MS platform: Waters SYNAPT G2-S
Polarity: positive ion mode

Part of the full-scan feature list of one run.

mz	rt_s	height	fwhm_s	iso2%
470.129	636	4.6e2	8	-
474.128	636	4.3e2	40	-
681.565	636	4.3e2	12	-
309.142	636	2.9e2	56	-
448.127	637	4.8e2	36	-
557.217	637	3.5e2	27	-
474.181	637	3.3e2	64	-
378.091	637	3.2e2	41	-
373.067	638	3.2e2	5	-
843.373	638	3.1e2	54	-
180.100	639	5.7e2	40	-
501.194	639	5.6e2	6	-
550.617	639	4.4e2	6	-
361.136	639	4.0e2	9	-
559.235	639	3.7e2	63	-
345.112	639	3.6e2	25	-
689.190	639	3.6e2	6	-
816.380	639	3.2e2	31	-
404.099	639	3.1e2	7	-
172.040	639	2.8e2	11	-
333.050	640	4.9e2	4	-
268.259	640	4.4e2	21	-
762.195	640	3.5e2	11	-
259.058	641	5.4e2	5	-
429.234	641	3.8e2	28	-
166.084	641	3.7e2	125	-
397.136	641	3.6e2	58	-
464.224	641	3.5e2	22	-
296.129	641	2.9e2	21	-
233.045	641	2.9e2	11	-
532.236	642	5.2e2	8	-
194.115	642	5.1e2	58	-
357.093	642	4.3e2	13	-
196.875	642	3.1e2	32	-
308.182	642	3.1e2	21	-
474.173	642	3.0e2	13	-
214.087	642	2.9e2	9	-
350.193	642	2.9e2	15	-
318.093	643	4.7e2	31	-
135.078	643	4.5e2	20	-
390.163	643	4.3e2	18	-
283.084	643	4.1e2	23	-
231.027	643	4.0e2	26	-
435.171	643	3.6e2	9	-
366.405	643	3.6e2	5	-
603.269	643	3.6e2	42	-
388.119	643	3.5e2	29	-
331.092	643	3.0e2	7	-
228.102	643	2.9e2	13	-
328.353	644	3.9e2	54	-
313.157	644	3.8e2	7	-
273.074	644	3.0e2	21	-
375.206	644	2.9e2	16	-
291.066	645	3.4e2	13	-
422.465	645	3.1e2	12	-
528.504	645	2.9e2	8	-
388.080	645	2.8e2	19	-
252.119	645	2.8e2	23	-
409.176	647	3.0e2	23	-
311.165	648	4.7e2	25	-
343.291	648	3.2e2	24	-
301.064	648	2.8e2	11	-
461.199	649	4.6e2	5	-
681.567	650	4.3e2	28	-
648.277	650	3.9e2	15	-
361.087	650	3.5e2	26	-
537.157	650	3.2e2	70	-
124.087	651	4.2e2	10	-
570.445	651	3.1e2	9	-
199.105	652	4.7e2	39	-
502.194	652	3.4e2	16	-
347.067	652	3.0e2	15	-
210.108	652	2.9e2	12	-
172.040	652	2.8e2	7	-
692.589	653	3.7e2	12	-
292.119	653	3.3e2	11	-
599.223	654	4.0e2	38	-
320.112	654	2.8e2	7	-
297.141	654	2.8e2	13	-
222.071	655	5.7e2	32	-
516.533	655	4.0e2	47	-
333.057	655	3.8e2	25	-
263.051	655	3.0e2	13	-
644.483	655	3.0e2	31	-
619.318	655	2.7e2	8	-
361.114	656	4.4e2	16	-
580.287	656	3.5e2	22	-
230.045	656	3.3e2	6	-
489.312	656	2.8e2	6	-
417.098	657	3.5e2	11	-
363.368	657	3.4e2	19	-
341.013	657	3.3e2	38	-
401.119	657	3.2e2	7	-
253.043	657	3.2e2	11	-
290.101	657	2.9e2	11	-
332.057	658	5.6e2	41	-
559.235	658	3.4e2	9	-
182.986	658	3.2e2	19	-
225.142	658	3.1e2	12	-
482.397	659	4.1e2	27	-
376.351	659	4.1e2	13	-
836.217	659	3.9e2	11	-
391.149	659	3.2e2	12	-
799.237	659	3.0e2	28	-
303.083	660	5.4e2	68	-
765.632	660	5.0e2	38	-
745.343	660	4.0e2	36	-
233.060	660	3.0e2	14	-
372.102	661	4.8e2	17	-
308.182	661	3.4e2	33	-
345.108	661	3.2e2	15	-
429.083	661	2.9e2	13	-
180.061	661	2.8e2	34	-
338.158	663	5.2e2	51	-
384.104	663	4.2e2	17	-
630.271	663	3.9e2	14	-
643.255	663	3.3e2	11	-
133.062	663	2.9e2	30	-
448.130	664	5.6e2	27	-
136.060	664	5.0e2	48	-
190.141	664	3.8e2	51	-
135.078	664	3.3e2	23	-
493.226	664	3.3e2	13	-
347.071	664	3.2e2	8	-
399.351	664	3.2e2	23	-
764.616	664	3.1e2	8	-
752.631	664	3.0e2	28	-
226.140	664	2.9e2	7	-
470.132	665	5.7e2	20	-
116.069	665	5.5e2	76	-
268.260	665	4.0e2	81	-
263.096	665	3.9e2	56	-
550.620	665	3.5e2	12	-
741.305	665	3.4e2	12	-
275.089	666	4.2e2	14	-
474.181	666	3.5e2	15	-
294.140	666	2.7e2	6	-
706.316	667	3.3e2	17	-
361.069	668	5.1e2	10	-
265.023	668	4.9e2	16	-
277.113	668	4.7e2	10	-
572.226	668	4.6e2	22	-
301.066	668	4.0e2	11	-
302.041	668	3.9e2	32	-
195.120	668	3.6e2	14	-
488.142	668	3.3e2	5	-
263.052	669	4.9e2	32	-
333.052	669	4.5e2	18	-
364.138	669	4.2e2	22	-
701.307	669	3.8e2	22	-
310.197	669	2.9e2	10	-
260.090	670	3.8e2	30	-
361.084	670	3.1e2	4	-
236.146	670	3.1e2	14	-
335.123	670	3.0e2	9	-
532.233	671	4.5e2	19	-
374.337	671	3.5e2	13	-
407.182	671	3.2e2	11	-
388.077	672	3.4e2	17	-
269.300	673	4.1e2	44	-
674.309	673	3.9e2	44	-
217.101	673	3.5e2	32	-
345.112	673	3.2e2	12	-
400.076	673	3.0e2	40	-
490.154	673	3.0e2	29	-
230.044	673	3.0e2	9	-
234.111	673	2.8e2	16	-
291.082	674	5.4e2	47	-
630.269	674	5.0e2	24	-
404.204	674	4.1e2	30	-
230.137	674	4.0e2	7	-
407.331	674	3.1e2	20	-
268.100	674	3.0e2	21	-
506.207	674	3.0e2	30	-
474.182	674	2.9e2	13	-
401.117	675	5.3e2	8	-
461.198	675	5.3e2	43	-
378.094	675	3.3e2	23	-
643.264	676	4.1e2	9	-
350.194	676	2.8e2	16	-
351.109	677	4.8e2	90	-
389.106	677	4.2e2	31	-
644.484	677	3.6e2	50	-
378.189	677	3.6e2	52	-
460.470	677	3.4e2	26	-
280.116	677	3.3e2	23	-
550.621	677	3.1e2	6	-
212.851	677	2.9e2	9	-
351.152	677	2.8e2	22	-
415.030	677	2.8e2	14	-
772.344	679	4.7e2	76	-
361.138	679	3.9e2	48	-
306.044	679	3.7e2	39	-
482.397	679	3.1e2	17	-
147.009	680	4.0e2	20	-
550.245	680	3.3e2	8	-
185.060	681	4.7e2	19	-
335.337	681	4.1e2	24	-
307.056	681	3.5e2	12	-
305.100	681	3.1e2	8	-
196.875	681	2.8e2	24	-
309.143	682	4.2e2	13	-
458.156	682	3.8e2	49	-
577.244	682	3.7e2	49	-
304.080	683	4.4e2	139	-
348.066	683	3.1e2	16	-
695.618	684	3.1e2	10	-
475.130	687	4.1e2	13	-
313.067	687	3.9e2	49	-
490.154	687	3.7e2	5	-
247.037	687	3.7e2	13	-
706.326	687	3.7e2	12	-
444.171	687	3.1e2	16	-
236.087	688	4.6e2	19	-
413.259	688	4.3e2	36	-
843.383	688	3.9e2	17	-
603.270	688	3.7e2	73	-
432.101	688	3.6e2	30	-
225.093	688	3.5e2	10	-
648.280	688	3.0e2	22	-
518.163	688	3.0e2	7	-
470.134	689	5.6e2	7	-
792.659	689	4.8e2	22	-
837.223	689	3.8e2	44	-
785.335	689	3.1e2	9	-
347.308	689	2.9e2	21	-
378.092	689	2.9e2	11	-
588.200	690	4.9e2	31	-
260.090	690	3.8e2	15	-
359.235	690	3.6e2	65	-
230.044	690	3.6e2	12	-
265.025	690	3.3e2	9	-
233.044	690	3.2e2	23	-
363.305	690	3.2e2	12	-
283.084	692	4.4e2	12	-
332.052	692	4.3e2	35	-
328.352	692	4.3e2	53	-
468.381	692	4.3e2	76	-
471.112	692	3.6e2	42	-
351.151	692	3.3e2	15	-
745.343	692	3.3e2	19	-
320.111	692	3.1e2	20	-
418.106	692	2.8e2	25	-
530.519	692	2.8e2	19	-
361.120	693	5.7e2	13	-
361.083	693	4.1e2	6	-
670.818	693	3.7e2	11	-
409.176	693	3.4e2	35	-
416.128	693	3.3e2	55	-
172.040	693	3.1e2	25	-
506.210	693	2.9e2	17	-
393.242	694	5.0e2	26	-
272.090	694	4.2e2	46	-
651.556	694	4.2e2	91	-
415.076	694	4.0e2	16	-
416.106	694	3.7e2	26	-
415.031	694	3.0e2	11	-
253.116	694	2.7e2	12	-
163.073	695	3.5e2	48	-
334.067	695	3.0e2	20	-
341.012	695	3.0e2	34	-
348.083	696	5.7e2	40	-
532.233	696	4.0e2	27	-
474.180	696	3.1e2	17	-
765.630	697	4.6e2	17	-
348.079	697	4.5e2	9	-
405.092	697	3.8e2	9	-
269.296	697	3.2e2	15	-
307.056	697	3.1e2	10	-
599.227	698	4.5e2	56	-
292.121	698	3.3e2	10	-
222.071	699	5.3e2	39	-
376.350	699	4.1e2	28	-
133.062	699	3.6e2	23	-
701.309	699	3.2e2	21	-
378.188	699	3.0e2	18	-
343.291	699	2.9e2	50	-
349.134	700	4.5e2	21	-
777.372	700	3.6e2	8	-
349.324	700	3.5e2	52	-
390.160	700	3.5e2	4	-
401.211	701	4.3e2	21	-
335.337	701	4.1e2	13	-
670.259	701	3.3e2	16	-
433.175	701	2.9e2	28	-
313.154	701	2.9e2	12	-
419.113	702	4.7e2	8	-
364.136	702	3.5e2	59	-
692.590	702	3.3e2	28	-
550.245	702	3.2e2	13	-
429.313	702	3.0e2	16	-
423.156	702	2.8e2	9	-
347.068	704	3.9e2	32	-
308.182	704	3.7e2	36	-
600.453	704	3.6e2	10	-
816.378	704	3.5e2	36	-
336.150	705	5.4e2	9	-
357.092	705	3.7e2	14	-
545.167	705	3.6e2	6	-
316.086	705	3.5e2	11	-
417.163	705	3.5e2	21	-
365.105	705	3.4e2	71	-
302.043	705	3.4e2	23	-
362.121	705	3.4e2	11	-
295.170	705	3.2e2	18	-
259.054	705	3.1e2	10	-
303.100	706	5.0e2	13	-
706.335	706	4.1e2	7	-
490.153	706	3.5e2	11	-
313.066	706	2.8e2	42	-
447.126	707	5.8e2	7	-
388.121	707	4.6e2	29	-
147.009	707	4.1e2	8	-
455.139	707	4.0e2	50	-
391.147	707	3.8e2	14	-
333.108	707	3.5e2	10	-
306.299	707	3.4e2	9	-
273.074	707	3.1e2	36	-
778.642	707	3.0e2	21	-
399.102	707	2.9e2	9	-
723.652	707	2.9e2	9	-
280.115	709	3.5e2	19	-
429.232	709	3.4e2	55	-
217.101	710	3.5e2	55	-
557.435	710	3.0e2	15	-
630.271	710	2.9e2	22	-
329.099	711	5.8e2	27	-
258.275	711	5.2e2	12	-
180.102	711	4.6e2	26	-
420.235	711	4.4e2	24	-
268.100	711	4.0e2	21	-
260.091	711	3.9e2	15	-
763.205	712	4.8e2	49	-
432.102	712	2.9e2	53	-
332.054	714	5.3e2	32	-
334.066	714	3.9e2	17	-
559.232	714	3.6e2	24	-
190.141	714	3.6e2	10	-
502.366	714	2.8e2	8	-
836.231	716	5.5e2	8	-
199.105	716	4.2e2	43	-
402.403	716	4.0e2	64	-
615.198	716	3.5e2	26	-
359.236	716	3.5e2	5	-
135.078	716	3.0e2	9	-
171.055	716	2.9e2	13	-
196.875	717	3.1e2	7	-
435.173	717	2.8e2	25	-
472.167	718	5.1e2	9	-
389.109	718	4.6e2	30	-
613.173	718	4.2e2	53	-
745.345	718	4.0e2	9	-
475.126	718	3.4e2	23	-
199.177	719	3.4e2	18	-
333.056	720	5.1e2	6	-
635.301	720	4.3e2	9	-
361.133	720	3.8e2	10	-
225.093	720	3.6e2	17	-
133.062	720	3.3e2	11	-
210.108	720	3.0e2	21	-
778.643	721	3.4e2	14	-
506.208	721	3.2e2	30	-
843.376	722	3.5e2	15	-
612.176	724	5.0e2	8	-
349.324	724	3.9e2	19	-
588.201	724	3.3e2	69	-
186.071	724	2.9e2	25	-
361.077	724	2.8e2	8	-
516.534	724	2.8e2	10	-
333.053	725	5.3e2	9	-
354.280	725	3.9e2	70	-
644.486	725	3.8e2	11	-
388.117	725	2.8e2	5	-
405.097	726	3.8e2	21	-
706.336	726	3.7e2	14	-
295.171	726	3.6e2	28	-
401.209	726	3.5e2	10	-
169.046	726	2.7e2	13	-
688.191	729	5.4e2	51	-
490.152	729	5.0e2	21	-
301.068	729	4.3e2	21	-
474.126	729	3.8e2	11	-
395.191	729	3.5e2	9	-
389.391	729	3.4e2	55	-
422.188	729	3.4e2	27	-
234.112	729	3.0e2	10	-
482.397	729	2.9e2	25	-
311.130	730	5.5e2	30	-
812.887	730	4.4e2	16	-
352.106	730	3.0e2	7	-
526.419	730	3.0e2	10	-
424.196	730	2.8e2	22	-
343.289	730	2.8e2	37	-
488.138	731	5.4e2	15	-
706.323	731	4.5e2	30	-
461.197	731	3.6e2	17	-
268.100	731	3.5e2	13	-
418.107	731	3.5e2	14	-
335.135	732	5.6e2	37	-
474.180	732	4.5e2	8	-
